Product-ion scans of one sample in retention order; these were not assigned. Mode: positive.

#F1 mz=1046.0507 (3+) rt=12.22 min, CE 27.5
1609.8571,115
1155.5032,107
843.7881,94
773.3436,94
676.6396,103
506.6083,107
310.2835,209
309.2798,1000
307.2635,126
229.3160,63

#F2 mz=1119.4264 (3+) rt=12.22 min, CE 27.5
2958.4067,206
2095.4807,198
889.0576,173
834.5955,238
530.3132,172
310.2825,292
309.2800,1000
261.4618,122

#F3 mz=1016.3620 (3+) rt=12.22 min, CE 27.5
3016.9280,267
2550.5842,215
988.1220,203
859.0845,185
822.5390,944
783.2289,183
666.2463,181
506.8579,326
400.6314,177
383.3268,177
340.9692,160
310.2824,262
309.2810,1000
290.4471,152

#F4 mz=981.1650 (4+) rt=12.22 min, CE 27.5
2797.1377,183
2769.5396,202
2509.4709,203
2300.9568,203
1601.1710,171
1594.4010,165
1187.6368,187
582.2156,125
335.3617,147
311.2908,120
310.2824,308
309.2795,1000

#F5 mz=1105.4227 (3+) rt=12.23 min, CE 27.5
2171.6433,193
1303.1903,214
1064.7783,174
567.6874,151
476.3023,140
314.4555,133
310.2841,259
309.2795,1000
291.5298,123

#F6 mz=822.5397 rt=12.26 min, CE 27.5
822.5408,150
639.5342,78
617.5513,30
184.0741,1000
167.9802,54
146.9823,172
86.0967,87

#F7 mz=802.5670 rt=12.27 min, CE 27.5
186.0781,77
185.0777,220
184.0740,1000
91.9520,41
86.0967,44

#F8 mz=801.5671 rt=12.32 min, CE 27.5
185.0775,118
184.0741,1000
86.0967,37

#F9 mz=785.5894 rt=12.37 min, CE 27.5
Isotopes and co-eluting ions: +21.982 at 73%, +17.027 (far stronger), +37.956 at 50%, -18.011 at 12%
247.7513,41
224.9654,33
185.0778,117
184.0740,1000
146.9821,101
91.9546,66
91.9491,69
86.0966,70

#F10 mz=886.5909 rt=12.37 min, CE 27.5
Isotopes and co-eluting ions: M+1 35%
759.5275,951
703.5629,407
635.5424,442
613.5583,317
447.6513,296
377.2053,257
309.2801,390
277.8121,333
179.1715,251
146.9821,848
133.0861,318
125.0763,250
91.9498,1000
89.0600,444
86.0967,749

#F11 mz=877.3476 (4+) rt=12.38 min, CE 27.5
3419.5867,72
2896.8391,75
1493.5432,65
1138.4374,61
809.5899,172
750.5214,78
626.5251,72
605.6735,50
539.8159,53
503.3210,54
464.6011,43
310.2825,190
309.2794,1000

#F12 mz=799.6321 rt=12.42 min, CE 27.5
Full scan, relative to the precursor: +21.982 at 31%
186.0786,141
185.0776,222
184.0740,1000
91.9519,97
86.0966,66

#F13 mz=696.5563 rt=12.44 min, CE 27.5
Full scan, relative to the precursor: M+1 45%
628.7537,157
472.3727,161
426.8068,164
369.2972,163
353.1757,236
297.1157,292
253.8193,171
205.1225,780
163.1129,436
149.0605,1000
107.0498,463
103.8603,158
91.9520,602

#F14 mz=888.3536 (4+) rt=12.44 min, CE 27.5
3331.3296,124
976.5667,104
898.3992,104
819.6087,138
691.1646,103
573.5833,84
519.6145,80
501.4676,78
416.4356,87
345.0958,68
324.5966,81
315.2251,69
310.2830,177
309.2794,1000

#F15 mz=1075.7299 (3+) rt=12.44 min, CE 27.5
1670.9299,171
972.5946,129
883.3525,128
617.4231,132
418.0774,108
363.4179,102
310.2827,228
309.2798,1000
287.0381,114

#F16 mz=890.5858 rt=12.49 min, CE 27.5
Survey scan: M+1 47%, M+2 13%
878.6845,42
822.6079,234
763.5258,349
639.5344,928
617.5513,250
475.3576,44
473.1246,44
465.2411,50
309.2801,63
184.0741,400
163.8894,46
146.9823,1000
133.0867,44
91.9541,206
91.9477,112
89.0600,49
86.0967,279
81.0216,34
71.0586,56

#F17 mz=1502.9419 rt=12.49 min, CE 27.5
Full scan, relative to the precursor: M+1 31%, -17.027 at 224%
1323.3917,76
870.9484,83
669.8603,70
630.6168,77
434.6753,70
357.7274,63
291.0926,69
290.0880,119
265.2729,274
264.2693,527
225.5092,64
206.0930,78
205.0902,307
204.0872,1000
187.0807,110
186.0766,422
168.0665,122
145.0696,67
144.0660,114
138.0553,150
126.4688,53
126.0555,213
105.6307,56

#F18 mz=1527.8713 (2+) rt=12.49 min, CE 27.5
2989.8054,77
2925.4148,66
1527.8711,482
1509.8633,182
1508.8582,79
1306.7858,120
1305.7959,79
1198.8048,1000
1197.8005,621
631.8584,45
596.2282,45
385.0044,44
352.0640,175
341.3517,43
240.4236,43
237.5351,36
213.4283,33

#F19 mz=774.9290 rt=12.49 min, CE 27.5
731.4967,91
633.5214,109
463.2207,55
352.0617,107
307.3026,33
186.0774,33
185.0777,76
184.0740,1000
164.0086,129
120.9666,94
95.0861,34
91.9541,52
86.0969,39

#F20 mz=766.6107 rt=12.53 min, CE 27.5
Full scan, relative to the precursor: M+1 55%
184.0740,1000

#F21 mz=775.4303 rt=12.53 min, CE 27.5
634.5199,105
478.7381,58
424.2357,58
353.0603,65
352.0627,498
185.0774,178
184.0742,1000
164.0090,209
146.9819,91
132.9874,115
120.9669,190
91.9503,225
86.0967,95
81.0695,57

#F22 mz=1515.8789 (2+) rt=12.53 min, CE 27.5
1526.8674,165
1267.1864,101
1199.8086,245
1198.8042,839
1197.7992,1000
491.2143,72
487.2964,67

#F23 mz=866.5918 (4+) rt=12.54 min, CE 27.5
1883.5691,72
921.2416,62
798.5438,153
717.5224,61
353.7130,47
315.2999,45
310.2831,206
309.2796,1000
284.4999,46

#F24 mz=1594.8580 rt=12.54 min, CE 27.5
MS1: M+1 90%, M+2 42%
1271.2322,227
1197.7998,1000
872.5638,252
612.3318,186
530.1735,186
430.0697,172
342.6225,168
254.8296,151
248.9010,154
150.2942,112
119.2132,102

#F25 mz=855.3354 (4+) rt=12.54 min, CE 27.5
2941.7947,63
1036.8021,48
797.5407,58
796.5318,89
586.3375,52
547.9138,50
310.2840,124
309.2797,1000
283.1746,46

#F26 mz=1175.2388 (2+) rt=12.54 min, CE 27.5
1995.1594,384
1198.7999,791
1197.8040,1000
866.2999,332
763.5326,374
639.5400,594
506.0278,366
275.1259,258
264.9579,262
185.5062,235

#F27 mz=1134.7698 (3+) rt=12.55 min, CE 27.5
2990.2683,127
2212.5513,108
2193.5259,131
1420.2388,105
310.2834,261
309.2793,1000

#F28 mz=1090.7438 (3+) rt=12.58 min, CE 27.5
1310.5105,84
1149.4147,92
887.7548,82
310.2825,180
309.2804,1000
299.9084,64
255.5346,63
239.1469,63

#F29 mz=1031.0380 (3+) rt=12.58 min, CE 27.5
1806.3827,156
1566.2626,159
846.5619,132
829.8464,121
821.4804,126
546.2969,100
514.3255,127
386.9373,109
310.4604,98
310.2820,151
309.2796,1000
307.2641,136
262.8397,89
256.6216,87

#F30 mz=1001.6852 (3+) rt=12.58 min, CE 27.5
2153.3625,163
1192.4719,178
779.7305,146
680.9133,128
669.7634,131
583.3294,135
478.3685,114
349.2947,111
310.2835,141
309.2793,1000
307.2645,209
231.3147,82
215.8957,92

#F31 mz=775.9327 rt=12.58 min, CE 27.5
714.0518,81
369.3111,75
352.0657,192
329.2015,76
309.2753,77
273.8357,80
185.0774,144
184.0740,1000
164.0085,149
120.9671,122
91.9494,242

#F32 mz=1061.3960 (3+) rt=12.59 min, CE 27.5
2551.9336,142
1222.7335,124
963.4452,119
915.2158,132
646.4520,113
509.6613,120
456.4742,95
310.2831,238
309.2795,1000
284.0744,82
273.4920,84
270.8481,80
218.0339,85

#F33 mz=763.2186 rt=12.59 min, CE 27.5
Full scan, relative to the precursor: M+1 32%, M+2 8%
301.0605,31
185.0778,59
184.0741,1000
91.0577,31
86.0967,34

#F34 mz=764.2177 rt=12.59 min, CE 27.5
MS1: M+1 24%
301.0608,31
185.0777,137
184.0740,1000
91.0576,33
86.0968,44

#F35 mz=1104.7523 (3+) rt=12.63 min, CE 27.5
310.2838,192
309.2796,1000
304.6590,49

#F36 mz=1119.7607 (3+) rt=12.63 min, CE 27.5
428.1626,67
410.4629,59
310.2835,103
309.2798,1000
263.1546,47
249.3313,56

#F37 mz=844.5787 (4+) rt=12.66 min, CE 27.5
2512.5342,77
1972.5867,72
1714.4078,73
785.5487,826
784.5761,74
661.5564,280
639.5740,118
387.8340,54
314.6521,49
310.2842,237
309.2796,1000
237.9164,45

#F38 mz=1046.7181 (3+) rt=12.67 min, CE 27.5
1766.2627,110
1666.6208,110
1555.8964,117
1510.2001,95
1405.5874,117
1289.7023,131
1216.2882,92
607.5737,77
334.5490,78
314.1753,77
310.2843,196
309.2797,1000
275.9026,61
269.2693,69
232.6362,75
232.2084,65

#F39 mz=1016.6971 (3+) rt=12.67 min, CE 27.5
2486.3884,145
2213.7288,117
2113.3413,121
1720.4355,134
890.1577,122
756.1734,115
343.3511,100
309.2797,1000
307.2660,112
306.0816,92
300.3961,80
246.8799,86

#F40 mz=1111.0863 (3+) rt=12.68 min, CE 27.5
3290.2351,284
1784.3591,275
807.2742,253
619.9437,226
550.7433,188
506.8562,244
486.4496,240
453.0787,189
431.8869,201
352.6884,167
309.2782,1000
283.2644,253
267.6802,191

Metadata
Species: Mus musculus
Mass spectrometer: Thermo Q Exactive Orbitrap
Study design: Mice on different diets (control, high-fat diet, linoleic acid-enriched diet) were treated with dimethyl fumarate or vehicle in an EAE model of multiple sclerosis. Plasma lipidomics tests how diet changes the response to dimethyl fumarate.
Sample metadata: treatment: vehicle; material: blood plasma; medium: control diet; chromatography: Reversed phase; Thermo Acclaim C30 (150 x 2.1mm,3um); diet: ctrl
Project: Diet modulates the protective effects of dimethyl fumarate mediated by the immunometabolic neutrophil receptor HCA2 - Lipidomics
